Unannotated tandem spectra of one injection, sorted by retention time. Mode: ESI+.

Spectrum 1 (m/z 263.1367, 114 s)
{"mz_values": [121.063, 203.080, 261.133, 263.138], "intensity_values": [380, 369, 10000, 2235]}

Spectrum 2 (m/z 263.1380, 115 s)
{"mz_values": [261.131, 263.137], "intensity_values": [10000, 2794]}

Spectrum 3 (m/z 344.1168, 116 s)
{"mz_values": [143.046, 179.018, 181.084, 182.934, 205.090, 209.013, 215.173, 222.038, 234.072, 237.058, 294.877, 299.061, 325.220, 326.099], "intensity_values": [808, 1439, 833, 783, 1465, 884, 783, 1313, 833, 10000, 732, 859, 985, 1061]}

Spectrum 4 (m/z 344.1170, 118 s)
{"mz_values": [132.009, 181.090, 193.038, 207.016, 207.096, 221.103, 222.032, 225.062, 236.868, 237.060, 238.065, 314.110, 326.108, 327.102], "intensity_values": [900, 1114, 1114, 1991, 1114, 1090, 829, 948, 1114, 10000, 2488, 853, 5190, 1114]}

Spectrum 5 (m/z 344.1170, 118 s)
{"mz_values": [176.086, 190.060, 192.028, 194.041, 204.027, 206.094, 207.105, 222.043, 225.060, 237.058, 238.060, 314.106, 326.106, 327.098], "intensity_values": [590, 557, 911, 700, 582, 599, 616, 455, 472, 10000, 1636, 632, 1796, 464]}

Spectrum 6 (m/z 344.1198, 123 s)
{"mz_values": [181.086, 182.090, 189.056, 190.063, 193.036, 194.043, 205.086, 227.073, 237.059, 238.066, 239.055, 326.107, 327.196, 344.118], "intensity_values": [1930, 432, 555, 467, 449, 555, 1348, 696, 10000, 714, 802, 757, 458, 414]}

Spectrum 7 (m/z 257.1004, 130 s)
{"mz_values": [118.065, 130.079, 153.005, 171.008, 189.031, 201.056, 212.165, 233.010, 238.011, 239.125, 257.099], "intensity_values": [720, 1124, 720, 720, 605, 663, 547, 720, 778, 663, 10000]}

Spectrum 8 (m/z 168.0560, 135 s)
{"mz_values": [80.056, 82.022, 84.959, 113.037, 125.987, 134.972, 135.111, 135.951, 139.052, 148.059, 153.810, 155.047, 163.029, 168.055], "intensity_values": [276, 368, 1036, 437, 1047, 276, 541, 391, 633, 1370, 276, 1772, 806, 10000]}

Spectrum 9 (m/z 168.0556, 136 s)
{"mz_values": [84.961, 86.955, 119.001, 126.046, 127.047, 139.052, 146.046, 148.058, 154.059, 155.052, 157.050, 162.004, 168.057], "intensity_values": [995, 551, 635, 2500, 720, 530, 593, 1250, 635, 847, 826, 593, 10000]}

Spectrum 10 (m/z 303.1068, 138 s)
{"mz_values": [81.064, 95.083, 130.068, 148.969, 161.044, 169.107, 214.052, 218.889, 229.095, 249.149, 253.059, 284.185, 301.062, 303.105], "intensity_values": [716, 543, 667, 593, 864, 815, 617, 617, 741, 568, 914, 617, 593, 10000]}

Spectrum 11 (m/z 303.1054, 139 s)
{"mz_values": [89.064, 189.102, 190.112, 202.108, 233.052, 235.094, 239.035, 260.220, 273.063, 284.178, 293.189, 296.130, 301.176, 303.108], "intensity_values": [1591, 876, 1071, 909, 1136, 844, 812, 909, 1266, 1104, 876, 844, 942, 10000]}

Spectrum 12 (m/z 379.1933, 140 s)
{"mz_values": [95.085, 135.088, 168.023, 190.999, 223.932, 249.076, 309.128, 311.095, 327.037, 333.041, 361.143, 377.143, 377.195, 379.197], "intensity_values": [758, 856, 685, 709, 782, 831, 856, 709, 856, 929, 1272, 1736, 1394, 10000]}

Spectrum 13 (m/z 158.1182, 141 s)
{"mz_values": [74.931, 97.104, 106.992, 111.078, 116.977, 158.119], "intensity_values": [1021, 1021, 1231, 841, 480, 10000]}

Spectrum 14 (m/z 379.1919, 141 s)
{"mz_values": [134.997, 145.012, 219.003, 227.204, 229.141, 275.136, 317.168, 338.972, 357.680, 361.093, 361.146, 363.158, 377.142, 379.192], "intensity_values": [1025, 865, 1154, 1378, 769, 930, 994, 1089, 865, 769, 2244, 1506, 10000, 9775]}

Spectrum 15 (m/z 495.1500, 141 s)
{"mz_values": [97.067, 127.041, 179.086, 244.061, 250.159, 282.102, 293.135, 338.000, 342.209, 375.200, 459.804, 465.878, 493.281, 495.150], "intensity_values": [609, 735, 555, 520, 627, 538, 627, 663, 645, 1685, 663, 771, 735, 10000]}

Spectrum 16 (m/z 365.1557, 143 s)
{"mz_values": [319.140, 363.163, 365.157], "intensity_values": [358, 10000, 2469]}

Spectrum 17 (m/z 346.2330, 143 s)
{"mz_values": [89.060, 90.064, 133.087, 134.091, 177.113, 221.140, 239.148, 283.174, 327.202, 328.204, 329.213, 344.230], "intensity_values": [4619, 362, 4092, 603, 2252, 629, 371, 436, 10000, 3540, 505, 596]}

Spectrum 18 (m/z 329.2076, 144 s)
{"mz_values": [89.060, 90.063, 107.074, 133.087, 134.091, 177.113, 178.117, 195.127, 221.140, 240.153, 283.174, 327.202, 329.211], "intensity_values": [10000, 754, 309, 8545, 640, 3921, 341, 316, 779, 348, 438, 7520, 615]}

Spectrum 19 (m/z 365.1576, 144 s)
{"mz_values": [363.164, 365.158], "intensity_values": [10000, 7324]}

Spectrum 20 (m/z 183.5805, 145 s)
{"mz_values": [91.019, 100.990, 104.032, 113.963, 117.039, 139.052, 141.965, 143.005, 145.014, 148.058, 155.980, 159.973, 161.067, 163.029], "intensity_values": [1229, 1229, 1331, 2594, 1024, 1604, 1058, 1638, 2218, 2184, 989, 4130, 10000, 3072]}

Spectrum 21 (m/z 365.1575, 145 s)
{"mz_values": [305.157, 363.164, 365.159], "intensity_values": [843, 10000, 2324]}

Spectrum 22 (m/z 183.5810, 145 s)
{"mz_values": [97.969, 113.035, 113.963, 118.051, 126.044, 139.053, 141.955, 142.968, 145.018, 161.065, 163.023, 163.043, 177.978, 181.030], "intensity_values": [2847, 790, 2563, 886, 2245, 2088, 2056, 1012, 2878, 10000, 1581, 1360, 854, 886]}

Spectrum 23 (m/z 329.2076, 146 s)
{"mz_values": [89.060, 90.064, 107.071, 120.083, 133.087, 134.090, 177.111, 178.117, 221.138, 239.149, 283.180, 284.177, 327.203], "intensity_values": [8350, 505, 411, 339, 10000, 551, 4133, 690, 758, 434, 845, 430, 8882]}

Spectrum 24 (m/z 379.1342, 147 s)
{"mz_values": [133.017, 137.134, 165.984, 243.985, 261.141, 267.141, 298.101, 319.142, 377.143, 377.207], "intensity_values": [380, 352, 316, 334, 380, 362, 380, 1908, 10000, 579]}

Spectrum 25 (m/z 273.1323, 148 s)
{"mz_values": [121.066, 162.990, 185.110, 196.096, 206.112, 213.240, 214.143, 230.093, 234.955, 273.132], "intensity_values": [496, 688, 523, 744, 579, 661, 909, 496, 799, 10000]}

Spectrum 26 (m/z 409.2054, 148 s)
{"mz_values": [111.084, 195.117, 199.094, 242.022, 251.084, 317.794, 339.043, 365.150, 368.220, 391.158, 391.195, 392.197, 407.195, 409.205], "intensity_values": [844, 1295, 783, 783, 1385, 873, 783, 1085, 1506, 783, 4307, 1295, 4187, 10000]}

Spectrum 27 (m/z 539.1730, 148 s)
{"mz_values": [83.051, 140.059, 149.095, 208.952, 235.090, 245.925, 281.060, 439.834, 489.119, 503.158, 518.988, 519.093, 537.155, 539.172], "intensity_values": [745, 851, 718, 1117, 878, 958, 984, 958, 851, 798, 718, 825, 1037, 10000]}

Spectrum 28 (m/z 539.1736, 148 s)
{"mz_values": [124.994, 159.115, 183.111, 186.065, 192.107, 221.093, 265.109, 292.085, 419.192, 419.229, 423.119, 438.250, 537.154, 539.173], "intensity_values": [482, 464, 482, 518, 500, 500, 607, 607, 500, 2822, 536, 518, 732, 10000]}

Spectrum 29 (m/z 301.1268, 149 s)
{"mz_values": [116.107, 152.017, 161.093, 166.094, 177.105, 193.058, 205.128, 218.044, 223.070, 231.977, 259.246, 283.081, 285.084, 301.126], "intensity_values": [310, 252, 416, 223, 310, 271, 435, 252, 261, 223, 232, 252, 329, 10000]}

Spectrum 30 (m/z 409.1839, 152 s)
{"mz_values": [363.166, 407.189, 409.185], "intensity_values": [405, 10000, 7100]}

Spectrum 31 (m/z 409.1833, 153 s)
{"mz_values": [349.186, 407.189, 409.185], "intensity_values": [1389, 10000, 5142]}

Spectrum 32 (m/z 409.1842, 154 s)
{"mz_values": [349.183, 407.189, 409.187], "intensity_values": [856, 10000, 1512]}

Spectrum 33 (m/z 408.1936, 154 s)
{"mz_values": [349.148, 349.184, 350.187, 408.193], "intensity_values": [243, 4936, 754, 10000]}

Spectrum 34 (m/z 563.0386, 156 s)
{"mz_values": [156.013, 233.071, 293.014, 294.019, 301.085, 334.034, 365.031, 446.147, 452.542, 481.259, 481.310, 482.277, 498.249, 522.080], "intensity_values": [663, 709, 10000, 2174, 755, 824, 687, 687, 1007, 4714, 1167, 2334, 892, 732]}

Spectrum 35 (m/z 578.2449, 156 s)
{"mz_values": [122.071, 183.006, 248.124, 256.867, 272.029, 311.144, 311.178, 330.115, 430.990, 433.051, 481.259, 482.266, 554.905, 576.179], "intensity_values": [777, 725, 881, 1140, 881, 803, 1088, 777, 1062, 907, 10000, 4326, 1010, 907]}

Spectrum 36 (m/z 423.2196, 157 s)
{"mz_values": [133.069, 191.079, 233.068, 264.098, 325.183, 336.083, 351.993, 357.229, 363.159, 380.938, 390.076, 403.198, 421.170, 423.222], "intensity_values": [378, 363, 683, 407, 392, 436, 480, 610, 1410, 378, 480, 509, 10000, 4841]}

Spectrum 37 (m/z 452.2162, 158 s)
{"mz_values": [91.054, 134.094, 163.154, 190.112, 221.016, 243.066, 253.853, 298.998, 349.136, 349.175, 407.183, 435.218, 450.208, 452.218], "intensity_values": [1334, 945, 917, 945, 833, 1084, 972, 1000, 889, 750, 1362, 917, 1473, 10000]}

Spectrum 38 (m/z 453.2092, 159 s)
{"mz_values": [451.215, 453.212], "intensity_values": [10000, 8906]}

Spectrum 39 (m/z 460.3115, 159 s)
{"mz_values": [133.085, 177.114, 195.065, 250.056, 256.094, 261.111, 286.084, 313.028, 339.214, 390.431, 395.277, 415.252, 416.256, 460.312], "intensity_values": [1760, 872, 905, 526, 576, 526, 526, 576, 609, 576, 510, 2993, 1332, 10000]}

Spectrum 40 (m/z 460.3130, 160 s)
{"mz_values": [150.068, 161.037, 168.083, 178.117, 221.137, 229.102, 234.096, 284.904, 385.066, 415.254, 439.232, 443.186, 443.214, 460.313], "intensity_values": [462, 625, 503, 516, 652, 571, 530, 489, 475, 4565, 625, 516, 951, 10000]}

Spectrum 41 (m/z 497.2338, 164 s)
{"mz_values": [495.240, 497.236], "intensity_values": [10000, 8408]}

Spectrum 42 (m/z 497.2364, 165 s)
{"mz_values": [495.241, 497.237], "intensity_values": [9941, 10000]}

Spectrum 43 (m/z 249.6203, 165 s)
{"mz_values": [139.053, 145.018, 161.067, 163.030, 181.041, 183.077, 187.030, 189.046, 196.086, 205.093, 207.055, 227.105, 231.056, 233.073], "intensity_values": [1080, 1464, 3043, 2370, 790, 3136, 767, 3358, 1278, 3206, 3149, 10000, 767, 2289]}

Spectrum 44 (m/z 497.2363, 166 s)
{"mz_values": [437.234, 495.242, 497.238], "intensity_values": [754, 10000, 2561]}

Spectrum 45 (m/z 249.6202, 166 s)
{"mz_values": [89.061, 139.053, 145.015, 161.069, 163.032, 183.077, 189.046, 196.088, 205.091, 206.095, 207.058, 227.106, 228.107, 233.072], "intensity_values": [1384, 1320, 1224, 2029, 3124, 2479, 2479, 1304, 2882, 918, 4571, 10000, 950, 3720]}

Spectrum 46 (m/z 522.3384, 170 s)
{"mz_values": [89.060, 133.087, 134.091, 177.113, 221.139, 265.166, 309.191, 415.254, 503.307, 504.312, 505.311, 520.333, 522.337], "intensity_values": [4746, 5073, 301, 1973, 616, 412, 344, 307, 10000, 2279, 499, 9521, 511]}

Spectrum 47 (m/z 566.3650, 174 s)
{"mz_values": [87.045, 89.060, 133.087, 177.113, 221.138, 265.165, 547.332, 548.336, 549.337, 564.359, 566.365], "intensity_values": [420, 4517, 3835, 1509, 364, 331, 6689, 1575, 385, 10000, 527]}

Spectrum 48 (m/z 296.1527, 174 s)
{"mz_values": [89.060, 99.988, 111.044, 139.051, 166.963, 168.992, 196.085, 220.107, 242.108, 252.090, 263.111, 277.087, 294.147, 296.152], "intensity_values": [1237, 757, 934, 833, 757, 909, 808, 808, 757, 1086, 909, 833, 6265, 10000]}

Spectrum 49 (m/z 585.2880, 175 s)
{"mz_values": [583.293, 585.288], "intensity_values": [9966, 10000]}

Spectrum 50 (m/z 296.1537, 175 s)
{"mz_values": [120.048, 126.044, 148.061, 149.041, 161.065, 163.030, 167.016, 183.079, 195.065, 199.093, 257.276, 273.125, 294.147, 296.153], "intensity_values": [693, 640, 657, 586, 604, 675, 568, 870, 675, 640, 959, 657, 4885, 10000]}

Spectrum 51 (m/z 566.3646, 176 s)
{"mz_values": [87.045, 89.060, 133.087, 177.113, 221.139, 547.332, 548.336, 549.340, 564.359, 566.364], "intensity_values": [335, 3608, 3743, 1351, 476, 6904, 1416, 412, 10000, 581]}

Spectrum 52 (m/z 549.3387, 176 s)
{"mz_values": [87.045, 89.060, 131.072, 133.087, 134.090, 175.097, 177.113, 221.140, 265.164, 309.192, 353.216, 459.279, 547.332, 549.337], "intensity_values": [737, 8066, 541, 9512, 635, 544, 4905, 1743, 1041, 629, 641, 437, 10000, 505]}

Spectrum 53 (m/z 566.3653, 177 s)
{"mz_values": [87.045, 89.060, 133.087, 177.113, 221.138, 547.333, 548.337, 564.359, 566.369], "intensity_values": [342, 3801, 3210, 1616, 346, 6260, 1427, 10000, 564]}

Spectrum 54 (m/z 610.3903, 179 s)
{"mz_values": [89.060, 133.087, 177.114, 221.140, 591.359, 592.362, 608.385, 610.391], "intensity_values": [2761, 3003, 1133, 391, 4773, 1257, 10000, 551]}

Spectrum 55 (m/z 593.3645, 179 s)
{"mz_values": [87.045, 89.060, 131.071, 133.087, 134.090, 175.097, 177.113, 221.138, 265.166, 309.188, 353.215, 547.332, 591.359, 593.362], "intensity_values": [764, 6201, 452, 7559, 470, 382, 4565, 1674, 845, 589, 474, 603, 10000, 526]}

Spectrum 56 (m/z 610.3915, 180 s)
{"mz_values": [87.045, 89.061, 133.087, 177.112, 591.358, 592.363, 608.385, 610.391], "intensity_values": [300, 3081, 2991, 1086, 4336, 1083, 10000, 637]}

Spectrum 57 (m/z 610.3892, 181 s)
{"mz_values": [89.060, 133.087, 177.113, 221.140, 591.359, 592.361, 608.386, 610.390], "intensity_values": [2448, 2766, 1011, 311, 4294, 1236, 10000, 709]}

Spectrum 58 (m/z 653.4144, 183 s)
{"mz_values": [87.045, 89.060, 131.071, 133.087, 134.089, 177.114, 221.140, 353.215, 635.384, 636.388, 637.394, 653.415], "intensity_values": [473, 6041, 305, 6787, 396, 2278, 658, 319, 10000, 2542, 509, 9287]}

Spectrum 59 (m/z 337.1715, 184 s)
{"mz_values": [89.061, 133.085, 144.078, 145.018, 166.090, 183.076, 188.106, 207.054, 218.099, 233.070, 277.096, 315.156, 329.192, 337.172], "intensity_values": [2015, 831, 513, 509, 928, 474, 1134, 470, 489, 827, 637, 1223, 664, 10000]}

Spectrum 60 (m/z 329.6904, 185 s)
{"mz_values": [89.060, 133.086, 135.104, 144.078, 166.091, 177.113, 188.099, 210.121, 217.108, 221.144, 232.126, 283.174, 287.157, 295.099], "intensity_values": [10000, 2878, 460, 3381, 3347, 1149, 1663, 1400, 492, 864, 678, 503, 503, 1488]}

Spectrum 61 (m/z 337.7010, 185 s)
{"mz_values": [89.060, 133.088, 144.077, 161.066, 166.090, 177.115, 188.104, 189.045, 196.088, 205.093, 207.053, 233.073, 251.084, 315.156], "intensity_values": [7847, 8215, 9667, 3704, 10000, 6094, 5489, 5386, 3839, 4242, 6802, 5117, 5892, 6229]}

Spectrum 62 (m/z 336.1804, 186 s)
{"mz_values": [89.061, 133.087, 144.079, 166.089, 177.116, 189.047, 196.089, 207.060, 218.101, 221.138, 240.112, 277.095, 293.148, 315.164], "intensity_values": [7588, 10000, 4202, 4756, 4268, 2247, 2996, 2507, 6060, 2703, 2834, 3452, 2964, 3354]}

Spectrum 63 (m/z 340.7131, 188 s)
{"mz_values": [80.055, 87.046, 89.060, 90.062, 102.069, 111.074, 124.082, 133.087, 134.090, 146.094, 155.101, 177.113, 199.125, 221.140], "intensity_values": [1326, 507, 10000, 383, 2098, 562, 2019, 7954, 404, 953, 2142, 3262, 604, 814]}

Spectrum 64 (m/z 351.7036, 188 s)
{"mz_values": [87.046, 89.061, 107.076, 122.067, 133.087, 144.080, 166.092, 177.112, 188.104, 210.117, 221.139, 232.130, 265.166, 283.172], "intensity_values": [573, 10000, 443, 784, 6416, 4353, 5586, 2620, 1887, 987, 1720, 486, 551, 515]}

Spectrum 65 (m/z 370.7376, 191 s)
{"mz_values": [87.044, 89.061, 102.069, 133.087, 144.078, 155.101, 166.090, 177.112, 188.102, 199.128, 221.142, 340.208, 362.224, 369.179], "intensity_values": [716, 10000, 1321, 9478, 1002, 1991, 683, 5459, 826, 2010, 1887, 950, 1490, 1614]}

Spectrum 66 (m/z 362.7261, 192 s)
{"mz_values": [80.055, 87.045, 89.061, 102.069, 111.074, 124.082, 131.071, 133.087, 134.089, 146.093, 155.101, 177.113, 199.127, 221.139], "intensity_values": [2115, 886, 10000, 2139, 542, 2524, 496, 9619, 708, 735, 2339, 3931, 711, 1035]}

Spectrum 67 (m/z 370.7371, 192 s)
{"mz_values": [80.056, 87.045, 89.061, 102.069, 124.081, 133.087, 155.100, 166.090, 177.114, 188.107, 199.127, 221.144, 243.152, 362.226], "intensity_values": [1476, 1349, 9683, 2766, 2510, 10000, 2795, 1831, 8110, 1466, 2185, 2263, 2175, 2156]}

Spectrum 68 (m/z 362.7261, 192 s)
{"mz_values": [80.055, 87.043, 89.060, 102.069, 124.082, 133.087, 134.090, 146.095, 155.100, 168.107, 177.113, 199.126, 221.140, 243.153], "intensity_values": [1912, 436, 10000, 1957, 2009, 8643, 404, 820, 2998, 651, 4575, 695, 1213, 449]}

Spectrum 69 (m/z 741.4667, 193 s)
{"mz_values": [87.046, 89.060, 90.064, 131.071, 133.087, 175.093, 177.113, 265.163, 353.217, 488.682, 723.434, 724.432, 738.426, 741.469], "intensity_values": [846, 8075, 493, 2785, 8569, 505, 2785, 928, 529, 505, 7472, 1657, 470, 10000]}

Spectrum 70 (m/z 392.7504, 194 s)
{"mz_values": [89.061, 102.067, 133.086, 144.077, 155.101, 166.092, 177.113, 188.102, 199.127, 210.123, 221.142, 243.158, 384.238, 391.193], "intensity_values": [8486, 1030, 10000, 1239, 2205, 2092, 3684, 893, 820, 941, 1151, 1609, 1995, 1746]}

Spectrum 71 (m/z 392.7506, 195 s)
{"mz_values": [80.056, 87.045, 89.060, 102.067, 133.087, 144.079, 146.095, 155.101, 166.093, 177.113, 199.128, 221.138, 384.234, 391.195], "intensity_values": [806, 822, 10000, 600, 8135, 973, 838, 1616, 1086, 2817, 1400, 2864, 1211, 1821]}

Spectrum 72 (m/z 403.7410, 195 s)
{"mz_values": [89.060, 133.087, 144.077, 166.092, 177.114, 188.105, 210.117, 221.139, 232.131, 254.145, 276.163, 384.236, 395.225, 395.732], "intensity_values": [10000, 7349, 2805, 4871, 2469, 4849, 1410, 1647, 1616, 2302, 1182, 1304, 3643, 1090]}

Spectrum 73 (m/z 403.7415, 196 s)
{"mz_values": [89.060, 133.087, 134.090, 144.077, 166.093, 177.113, 188.105, 210.118, 221.140, 232.128, 254.146, 276.157, 395.230, 395.730], "intensity_values": [10000, 8232, 819, 4385, 4978, 5498, 2737, 1853, 927, 2080, 1433, 873, 5269, 1422]}

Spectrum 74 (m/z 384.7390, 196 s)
{"mz_values": [80.055, 87.045, 89.060, 90.063, 102.068, 133.086, 134.091, 155.100, 164.102, 168.112, 177.115, 208.133, 221.140, 265.166], "intensity_values": [1284, 631, 10000, 594, 1119, 5815, 631, 2666, 488, 353, 4170, 316, 623, 496]}

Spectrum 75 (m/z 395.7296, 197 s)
{"mz_values": [89.061, 133.087, 144.078, 153.087, 166.091, 175.096, 177.113, 188.104, 197.103, 210.118, 217.082, 221.144, 271.121, 340.826], "intensity_values": [10000, 7383, 7856, 974, 5562, 2035, 1926, 1818, 1082, 1797, 952, 1948, 1082, 844]}

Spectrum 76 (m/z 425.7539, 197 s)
{"mz_values": [89.060, 133.087, 144.078, 166.092, 177.112, 188.104, 210.117, 221.141, 232.129, 254.142, 276.160, 406.250, 417.241, 417.747], "intensity_values": [10000, 9946, 2676, 6221, 3042, 5234, 4646, 2068, 4023, 1658, 2357, 2357, 7734, 3801]}

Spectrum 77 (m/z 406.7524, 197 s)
{"mz_values": [80.057, 87.045, 89.060, 102.067, 111.072, 124.081, 133.087, 146.094, 155.100, 177.113, 195.126, 199.125, 221.140, 243.153], "intensity_values": [973, 857, 10000, 1687, 638, 1776, 7656, 861, 2727, 3191, 482, 1316, 799, 594]}

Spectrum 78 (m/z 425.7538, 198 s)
{"mz_values": [89.060, 133.087, 144.078, 166.092, 177.114, 188.105, 210.120, 221.138, 232.127, 254.145, 276.158, 406.248, 417.242, 417.740], "intensity_values": [10000, 8716, 2659, 2131, 5278, 5352, 3530, 1116, 2365, 1737, 1637, 1060, 6064, 2047]}

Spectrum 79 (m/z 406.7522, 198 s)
{"mz_values": [80.055, 87.044, 89.061, 102.068, 124.082, 133.087, 134.090, 146.093, 155.099, 164.106, 175.098, 177.114, 199.127, 221.139], "intensity_values": [864, 1340, 10000, 1873, 2205, 9878, 561, 1700, 2869, 953, 495, 4072, 1335, 1144]}

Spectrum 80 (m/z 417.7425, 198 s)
{"mz_values": [87.043, 89.061, 124.079, 133.087, 134.088, 144.079, 155.104, 166.091, 175.096, 177.113, 188.104, 189.110, 210.116, 221.138], "intensity_values": [1017, 10000, 853, 6143, 469, 3794, 970, 3953, 423, 2810, 3262, 438, 1902, 1533]}

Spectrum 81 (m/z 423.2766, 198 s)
{"mz_values": [89.060, 124.081, 133.087, 144.082, 166.090, 177.113, 188.104, 210.117, 221.140, 406.252, 406.755, 414.759, 417.243, 421.230], "intensity_values": [10000, 2021, 8511, 1503, 3088, 5464, 3647, 2487, 3074, 2445, 1803, 1571, 5303, 1735]}

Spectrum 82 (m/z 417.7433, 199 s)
{"mz_values": [89.061, 133.087, 134.088, 144.079, 155.099, 166.092, 177.112, 188.104, 210.115, 261.135, 265.166, 283.179, 284.181, 347.165], "intensity_values": [10000, 5688, 726, 3379, 1511, 2489, 3689, 4221, 2148, 845, 741, 1082, 874, 682]}

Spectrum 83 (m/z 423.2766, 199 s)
{"mz_values": [89.061, 103.041, 133.086, 147.066, 166.091, 177.112, 188.104, 199.125, 221.158, 232.133, 239.121, 243.151, 265.170, 406.246], "intensity_values": [10000, 6245, 9780, 2651, 3123, 5029, 3950, 4199, 2874, 2625, 2487, 2734, 2487, 4668]}

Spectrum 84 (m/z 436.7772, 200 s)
{"mz_values": [89.061, 90.061, 124.083, 133.087, 144.078, 155.099, 166.093, 177.114, 188.104, 199.128, 221.139, 243.152, 428.263, 435.221], "intensity_values": [10000, 799, 1019, 8242, 3293, 1931, 1431, 4802, 807, 2800, 3118, 851, 1405, 4890]}

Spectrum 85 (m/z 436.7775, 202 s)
{"mz_values": [87.045, 89.061, 103.039, 133.087, 144.077, 155.099, 177.114, 188.102, 199.126, 210.116, 221.139, 243.152, 265.164, 435.217], "intensity_values": [1107, 10000, 986, 8159, 1436, 1359, 6436, 1765, 1072, 1306, 2820, 1272, 1047, 1747]}

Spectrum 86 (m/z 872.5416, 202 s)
{"mz_values": [87.045, 89.063, 133.087, 175.094, 177.118, 221.139, 221.157, 341.129, 431.182, 489.275, 855.519, 856.520, 869.411, 872.532], "intensity_values": [1250, 4045, 6157, 1068, 1477, 1000, 864, 1023, 886, 932, 886, 1273, 1023, 10000]}

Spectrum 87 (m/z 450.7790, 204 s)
{"mz_values": [80.055, 87.046, 89.060, 102.068, 124.085, 131.072, 133.087, 146.092, 155.100, 168.109, 177.113, 199.127, 221.139, 265.165], "intensity_values": [801, 691, 10000, 2274, 2191, 684, 9717, 643, 2467, 705, 6475, 1631, 1313, 850]}

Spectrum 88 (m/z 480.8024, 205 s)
{"mz_values": [89.060, 133.087, 144.078, 155.102, 166.092, 177.113, 199.125, 210.115, 221.139, 232.133, 243.152, 265.170, 472.794, 479.249], "intensity_values": [10000, 7974, 1582, 1180, 2241, 3633, 1255, 1020, 1833, 1266, 1353, 1192, 1226, 7168]}

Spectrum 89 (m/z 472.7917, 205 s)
{"mz_values": [80.056, 87.045, 89.061, 90.064, 102.067, 124.081, 131.072, 133.087, 155.101, 177.114, 188.106, 199.128, 221.140, 265.166], "intensity_values": [1444, 1450, 7539, 1074, 1254, 1219, 977, 10000, 2155, 5308, 924, 2230, 1398, 1127]}

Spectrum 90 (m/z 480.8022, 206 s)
{"mz_values": [87.046, 89.060, 102.069, 133.087, 155.101, 166.092, 177.112, 188.104, 199.125, 210.118, 221.141, 243.154, 265.163, 479.246], "intensity_values": [2029, 6992, 1311, 10000, 1648, 1891, 5586, 3252, 1255, 1230, 1736, 1742, 1143, 2847]}

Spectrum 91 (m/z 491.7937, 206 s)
{"mz_values": [89.060, 133.087, 144.078, 166.091, 177.112, 188.104, 210.117, 221.140, 232.133, 254.144, 265.163, 483.280, 483.781, 491.795], "intensity_values": [9590, 10000, 1824, 3206, 3530, 4333, 4099, 3000, 2773, 1666, 1510, 7334, 2196, 3010]}

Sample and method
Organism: Homo sapiens
MS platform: maXis impact HD
Study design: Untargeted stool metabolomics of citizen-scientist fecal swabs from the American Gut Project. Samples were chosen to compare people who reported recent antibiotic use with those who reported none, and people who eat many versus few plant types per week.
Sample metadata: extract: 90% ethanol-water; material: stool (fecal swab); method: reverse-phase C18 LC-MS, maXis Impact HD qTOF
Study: American Gut Phase 1 - Metabolomics
